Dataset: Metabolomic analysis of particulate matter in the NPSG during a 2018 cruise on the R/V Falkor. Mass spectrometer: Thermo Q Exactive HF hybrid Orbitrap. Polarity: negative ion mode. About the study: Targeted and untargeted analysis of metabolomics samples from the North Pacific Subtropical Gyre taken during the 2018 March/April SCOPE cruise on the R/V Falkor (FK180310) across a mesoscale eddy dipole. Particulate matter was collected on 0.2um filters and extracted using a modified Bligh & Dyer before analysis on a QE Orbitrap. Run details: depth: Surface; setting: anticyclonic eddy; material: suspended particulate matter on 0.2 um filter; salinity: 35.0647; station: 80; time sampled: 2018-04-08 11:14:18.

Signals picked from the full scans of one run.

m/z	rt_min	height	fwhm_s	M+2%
61.987	9.73	5.2e6	6	-
61.987	9.86	4.6e6	19	-
267.072	9.87	5.9e6	15	2
145.061	9.87	9.8e5	15	-
60.983	9.95	8.3e5	11	-
107.035	9.98	1.3e6	5	-
76.969	10.01	5.9e5	42	-
353.150	10.04	2.7e6	14	-
60.983	10.05	9.0e5	14	-
165.019	10.05	7.4e5	18	-
341.109	10.07	2.0e6	13	-
90.970	10.10	1.1e6	25	-
83.024	10.10	8.9e5	7	-
205.071	10.14	1.6e6	57	-
61.001	10.20	9.6e5	16	-
94.979	10.25	5.1e6	181	-
60.983	10.30	9.1e5	15	-
106.040	10.33	5.6e6	9	-
107.035	10.33	1.5e6	5	-
132.056	10.33	1.0e6	10	-
145.051	10.33	8.3e5	8	-
96.969	10.36	1.9e6	7	-
132.983	10.40	1.3e6	41	-
90.970	10.40	1.2e6	16	-
351.041	10.42	8.9e5	24	-
96.969	10.49	1.6e6	23	-
60.983	10.49	9.4e5	10	-
91.029	10.49	7.6e5	13	-
132.983	10.59	1.4e6	16	-
76.969	10.60	6.4e5	107	-
76.990	10.63	9.4e5	201	-
147.029	10.66	8.4e5	35	-
146.045	10.74	1.7e6	14	-
61.987	10.75	2.1e6	8	-
83.024	10.75	1.1e6	5	-
109.040	10.75	9.9e5	5	-
60.983	10.78	9.3e5	16	-
90.970	10.83	1.3e6	15	-
61.001	10.83	1.0e6	80	-
161.045	10.83	6.9e5	88	-
